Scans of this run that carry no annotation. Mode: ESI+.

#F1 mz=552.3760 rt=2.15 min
552.3784 (40), 494.3301 (60), 494.3239 (60), 494.3176 (100), 494.3050 (28), 445.7936 (8)

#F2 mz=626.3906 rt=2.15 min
626.3907 (46), 626.3836 (56), 568.3618 (21), 568.3449 (68), 568.3348 (100), 568.3214 (46), 568.3146 (25), 568.3079 (57), 568.2978 (14), 566.3089 (7), 566.2585 (7)

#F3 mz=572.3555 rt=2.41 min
572.3577 (95), 572.3509 (100), 73.0594 (4)

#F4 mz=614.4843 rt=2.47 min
614.4909 (70), 614.4839 (100), 597.4525 (15), 597.4006 (10), 167.1350 (5)

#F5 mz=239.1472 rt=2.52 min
239.1503 (100), 239.1459 (83), 222.1206 (4), 221.1866 (4), 221.1467 (4), 221.1173 (4), 211.1004 (4), 197.1298 (8), 163.0738 (8), 155.0856 (8), 133.0830 (17), 89.0615 (8), 84.0810 (8)

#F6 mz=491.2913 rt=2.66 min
491.2888 (100), 435.2348 (13), 435.2230 (16), 435.2112 (10), 435.2053 (6), 400.3305 (6), 243.1721 (3)

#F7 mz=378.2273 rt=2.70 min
378.2328 (100), 378.2245 (85), 319.2010 (80), 319.1959 (90), 319.1884 (65), 319.1833 (30), 59.0656 (5)

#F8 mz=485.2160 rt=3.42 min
485.2197 (65), 485.2134 (100), 425.1832 (9), 327.2218 (9), 88.1145 (4)

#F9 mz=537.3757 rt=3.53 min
537.3704 (100), 535.5084 (44), 520.1421 (58), 520.1324 (58), 520.1260 (44), 504.1045 (44), 281.0477 (28)

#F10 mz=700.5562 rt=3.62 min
700.5543 (100), 177.1120 (5)

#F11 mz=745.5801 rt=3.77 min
745.5836 (100), 745.5759 (62), 701.7988 (4), 685.8334 (4), 685.3598 (8), 683.8700 (4), 683.7924 (4), 683.3306 (4), 265.1668 (4), 177.1080 (4)

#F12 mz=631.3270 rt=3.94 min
631.3268 (100), 631.3198 (67), 546.3617 (24), 546.3452 (12), 546.3254 (6), 104.1134 (6)

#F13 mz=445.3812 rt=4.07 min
445.3793 (100), 429.0779 (10), 341.0171 (21), 59.0656 (42)

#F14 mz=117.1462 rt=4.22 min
117.1469 (100), 117.1438 (54), 98.9756 (4), 75.1050 (6), 75.1013 (4), 75.0976 (4), 75.0572 (2), 75.0315 (2), 74.0982 (6), 59.0645 (4), 57.0621 (2), 54.9883 (2)

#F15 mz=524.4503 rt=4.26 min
524.4558 (95), 524.4493 (69), 524.4429 (100), 507.4312 (21), 507.4216 (37), 507.4025 (16)

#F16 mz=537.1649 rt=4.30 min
537.1644 (100), 520.1521 (20), 520.1328 (12), 520.1263 (20), 504.1112 (12), 504.1017 (12), 504.0826 (8), 416.0298 (8), 415.0535 (8), 282.0414 (8), 281.0480 (12)

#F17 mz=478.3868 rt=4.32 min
478.3812 (100), 88.1133 (85), 88.1107 (80), 59.0708 (5)

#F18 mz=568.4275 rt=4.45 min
568.4262 (100), 551.4460 (25), 551.4394 (20), 510.3917 (15), 476.3680 (20)

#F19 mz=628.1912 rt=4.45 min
628.1995 (60), 628.1888 (100), 611.1488 (13), 445.1050 (13), 371.1157 (27), 371.1021 (60), 371.0912 (33), 371.0858 (20), 355.0468 (13), 241.0701 (13)

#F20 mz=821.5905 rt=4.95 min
821.5994 (51), 821.5872 (100), 821.5791 (81), 816.6337 (7), 413.3888 (4)

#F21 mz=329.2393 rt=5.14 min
329.2396 (34), 269.1815 (23), 252.9994 (89), 251.0032 (55), 176.9902 (66), 176.9864 (55), 174.9903 (100), 98.9840 (66), 98.9812 (55)

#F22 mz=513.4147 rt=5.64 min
513.4200 (94), 513.4136 (100), 505.3969 (11), 504.8729 (11), 482.8637 (5), 455.3286 (5), 451.9192 (5), 407.7944 (5), 393.1069 (5), 392.7540 (5), 155.1016 (5)

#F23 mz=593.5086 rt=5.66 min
593.5145 (100), 593.5076 (82), 593.5007 (83), 585.4120 (19), 584.9199 (19)

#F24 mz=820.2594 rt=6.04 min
820.2674 (60), 820.2552 (100), 59.0632 (10)

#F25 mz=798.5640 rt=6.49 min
798.5747 (100), 798.5667 (83), 798.5587 (100), 780.5823 (17), 780.5507 (38), 780.5270 (22), 184.0745 (11)

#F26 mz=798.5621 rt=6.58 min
798.5665 (100), 798.5585 (54), 780.5663 (10), 780.5505 (17), 780.5426 (30), 780.5347 (10)

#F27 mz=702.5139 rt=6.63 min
702.5204 (53), 702.5054 (100), 642.3536 (3), 640.9363 (3), 614.8696 (7), 177.0954 (3)

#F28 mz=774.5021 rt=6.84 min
774.6364 (24), 774.6246 (29), 774.6167 (24), 774.6049 (19), 774.5970 (19), 774.5813 (29), 774.5577 (24), 774.5459 (29), 774.5302 (29), 774.5223 (72), 774.5145 (57), 774.5066 (100), 774.4987 (67), 774.4908 (57), 774.4830 (43), 774.4712 (24), 774.4122 (9), 774.2628 (9)

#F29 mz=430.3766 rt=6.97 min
430.3768 (100), 318.2501 (3), 283.1961 (3), 234.2296 (3), 220.1439 (3), 220.1272 (3), 177.0880 (3), 166.0939 (3), 165.0885 (6), 59.0667 (3)

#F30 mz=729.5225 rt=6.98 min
730.0106 (3), 729.9189 (3), 729.8503 (5), 729.8083 (3), 729.7472 (3), 729.6098 (8), 729.6022 (19), 729.5907 (21), 729.5754 (24), 729.5602 (16), 729.5449 (40), 729.5258 (49), 729.5182 (38), 729.5106 (100), 729.5029 (40), 729.4763 (11), 729.4075 (8)

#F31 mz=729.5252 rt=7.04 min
729.5314 (39), 729.5237 (100), 691.5490 (4), 670.9572 (4), 670.6022 (4), 668.5073 (4), 503.8228 (4)

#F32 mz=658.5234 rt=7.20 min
658.5314 (100), 658.5206 (73), 497.4022 (17), 497.3958 (28), 497.3864 (33), 497.3770 (28), 497.3612 (33), 57.0791 (5)

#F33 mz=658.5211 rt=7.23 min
658.5202 (100), 658.5129 (62), 641.4858 (8), 570.9056 (4), 497.3860 (17), 497.3798 (33), 497.3703 (8), 223.1555 (4)

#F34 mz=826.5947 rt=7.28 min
826.6055 (73), 826.5974 (100), 826.5853 (90), 808.5956 (15), 808.5795 (15), 808.5674 (24), 808.5514 (9)

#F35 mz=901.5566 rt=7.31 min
901.5605 (80), 901.5520 (100), 884.5533 (30), 884.5407 (45), 884.5323 (25), 884.5239 (20), 884.5071 (20), 884.4903 (15), 624.5339 (20), 624.5021 (40), 624.4950 (35)

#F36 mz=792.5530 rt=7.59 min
792.5594 (95), 792.5475 (100), 761.4905 (9), 724.5175 (9), 723.5442 (14), 104.1063 (4)

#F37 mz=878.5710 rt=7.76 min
878.5809 (100), 878.5724 (58), 878.5641 (86), 861.5648 (33), 861.5440 (45), 601.5313 (57), 601.5209 (45), 601.5105 (45)

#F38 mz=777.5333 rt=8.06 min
777.5356 (100), 213.1644 (6)

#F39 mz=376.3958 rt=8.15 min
376.3966 (100), 280.3027 (5), 249.7847 (5), 249.2625 (5), 243.2165 (5), 240.2816 (5), 231.2141 (5), 226.2695 (5), 217.1938 (5), 127.1273 (5)

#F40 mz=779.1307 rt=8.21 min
764.5351 (100), 756.5862 (65), 756.5435 (65)

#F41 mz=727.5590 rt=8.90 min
727.5676 (52), 727.5599 (100), 727.5523 (80), 706.5362 (10), 706.5024 (10), 126.0925 (3)

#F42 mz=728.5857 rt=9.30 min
728.5955 (100), 728.5878 (100), 184.0708 (13)

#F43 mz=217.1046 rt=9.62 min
217.1064 (100), 217.1022 (67), 199.1728 (17), 175.9861 (17), 158.0135 (45), 158.0081 (39), 129.1329 (11), 98.9814 (17), 98.9744 (11), 69.0735 (11)

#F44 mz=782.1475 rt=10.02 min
782.1573 (100), 776.5839 (95), 775.5920 (95), 184.0634 (48)

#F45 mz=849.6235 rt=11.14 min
849.6273 (100), 796.5934 (24), 791.6205 (24), 762.5704 (24)

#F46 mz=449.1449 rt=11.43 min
449.1479 (20), 408.3423 (20), 393.0900 (20), 366.9664 (20), 366.2035 (20), 327.0178 (20), 314.0820 (20), 301.0149 (20), 260.1302 (20), 234.1560 (20), 149.0372 (20), 87.0456 (20), 59.0638 (100), 58.8880 (20)

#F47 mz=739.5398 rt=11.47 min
739.5409 (79), 739.5332 (100), 598.5405 (10), 434.3015 (5), 379.3025 (5), 379.2750 (5), 378.2658 (5), 363.7881 (5), 362.2697 (5), 361.2567 (5)

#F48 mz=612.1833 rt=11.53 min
612.1890 (61), 612.1819 (100), 595.4791 (11), 356.0715 (11), 222.0899 (5)

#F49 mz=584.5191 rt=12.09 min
584.5244 (100), 584.5176 (78), 567.4887 (17), 549.5054 (22), 549.4987 (50), 549.4855 (55), 549.4756 (55), 549.4689 (33), 549.4557 (22), 339.2827 (17), 313.2791 (17), 285.2447 (17), 285.2375 (17)

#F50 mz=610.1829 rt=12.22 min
610.1830 (75), 610.1760 (100), 575.5031 (27), 575.4963 (20), 575.4896 (17), 339.2823 (12), 311.2488 (15)

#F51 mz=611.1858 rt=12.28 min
611.1916 (77), 611.1812 (100), 594.5162 (9), 576.5166 (18), 576.4996 (18), 355.0793 (14), 340.2900 (14), 312.2665 (9), 311.2536 (14)

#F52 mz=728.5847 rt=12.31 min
728.5847 (100), 687.0414 (10), 390.2796 (9), 339.3028 (5), 263.2313 (5)

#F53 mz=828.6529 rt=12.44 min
828.6649 (88), 828.6567 (83), 828.6445 (100), 770.6257 (27), 770.6179 (38), 770.5944 (54), 770.5826 (38)

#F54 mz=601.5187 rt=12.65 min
601.9485 (12), 601.9277 (9), 601.5464 (30), 601.5256 (97), 601.5187 (73), 601.5118 (100), 601.5014 (60), 601.4944 (58), 601.4633 (18), 601.4529 (21), 601.4355 (15), 601.4252 (12), 601.4147 (12), 601.3697 (9), 601.2831 (6)

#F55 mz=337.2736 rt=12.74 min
337.2761 (14), 279.0926 (6), 59.0610 (100)

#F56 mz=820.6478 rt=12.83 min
820.6470 (91), 762.6175 (69), 762.5941 (100), 762.5824 (42), 762.5746 (53)

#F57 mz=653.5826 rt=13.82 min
653.5873 (100), 653.5801 (65), 637.2805 (7), 59.0677 (11), 59.0601 (11)

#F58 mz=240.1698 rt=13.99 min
240.1717 (86), 223.1451 (14), 222.0700 (14), 198.1229 (28), 198.0911 (28), 180.9801 (100), 180.9668 (28), 127.0872 (100), 85.0478 (28), 59.0525 (14)

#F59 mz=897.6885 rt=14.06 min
897.6942 (100), 897.6815 (71), 839.6815 (28), 839.6609 (21), 839.6487 (14), 815.6876 (21)

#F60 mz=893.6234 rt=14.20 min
893.6314 (93), 893.6230 (100), 831.6320 (13), 831.5994 (6), 811.6701 (6), 809.6587 (6)

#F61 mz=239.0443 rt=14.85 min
239.0478 (71), 239.0434 (100), 180.9954 (25), 179.0334 (25), 179.0259 (96), 179.0183 (25), 161.9968 (25), 138.0029 (25), 137.9962 (17), 120.9745 (17), 89.0616 (33)

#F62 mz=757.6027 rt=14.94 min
757.6092 (100), 757.6014 (98), 672.6310 (39), 672.6200 (34), 672.6053 (28)

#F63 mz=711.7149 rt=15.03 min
711.7201 (100), 711.7088 (75), 651.9634 (8)

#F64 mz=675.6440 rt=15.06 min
676.0915 (5), 676.0364 (5), 675.7535 (5), 675.6654 (73), 675.6581 (78), 675.6470 (58), 675.6360 (58), 675.6287 (100), 675.6213 (63), 675.6140 (58), 675.6030 (42), 675.5736 (16), 675.5516 (16), 675.5259 (16), 675.4965 (16), 675.4561 (10)

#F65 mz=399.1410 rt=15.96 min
399.1438 (67), 399.1353 (100), 59.0688 (16), 59.0644 (33)

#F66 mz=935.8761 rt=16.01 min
935.8877 (49), 935.8747 (100), 935.8661 (81), 59.0664 (4)

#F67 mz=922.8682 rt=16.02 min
922.9049 (32), 922.8964 (29), 922.8835 (100), 922.8749 (74), 922.8620 (81), 922.8448 (59), 922.8362 (59), 922.8148 (32), 922.7890 (19), 922.7547 (26), 922.7289 (16), 922.7118 (22), 922.6989 (29), 922.6732 (41), 922.6517 (22), 922.6302 (19)

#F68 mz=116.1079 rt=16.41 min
74.0993 (100), 72.0809 (7)

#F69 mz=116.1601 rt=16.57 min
74.0991 (100), 72.0831 (5)

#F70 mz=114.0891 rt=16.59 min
114.0902 (100), 97.0356 (8), 96.0873 (15), 96.0804 (8), 96.0444 (8), 86.0659 (8), 79.0680 (8), 79.0554 (15), 72.0786 (8), 71.0840 (8), 69.0698 (8), 69.0346 (8), 69.0111 (8), 68.0485 (8), 58.0320 (8), 57.0588 (8), 55.0553 (8), 55.0511 (8)

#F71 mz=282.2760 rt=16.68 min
282.2766 (100), 265.2460 (9), 240.1480 (9), 223.1117 (9), 208.0979 (9), 180.9747 (9), 151.0254 (13), 150.0200 (9)

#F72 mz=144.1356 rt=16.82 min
144.1379 (100), 144.1345 (80), 102.1293 (12), 102.0965 (24), 102.0936 (28), 102.0908 (16), 60.0458 (28)

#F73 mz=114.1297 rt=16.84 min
114.1294 (100), 97.0745 (32), 96.0804 (32), 86.0633 (32), 81.0540 (32), 79.0579 (65), 72.0881 (32), 72.0474 (32), 70.0656 (32), 69.0792 (32), 58.0352 (32), 56.0589 (32), 55.0207 (32)

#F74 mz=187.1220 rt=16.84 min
187.1196 (62), 169.9710 (84), 169.9655 (100), 145.0927 (38), 127.9537 (38), 104.9948 (23), 104.9890 (38), 88.0220 (31)

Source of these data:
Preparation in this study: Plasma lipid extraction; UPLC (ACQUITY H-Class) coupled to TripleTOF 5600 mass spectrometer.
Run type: pooled QC
Title: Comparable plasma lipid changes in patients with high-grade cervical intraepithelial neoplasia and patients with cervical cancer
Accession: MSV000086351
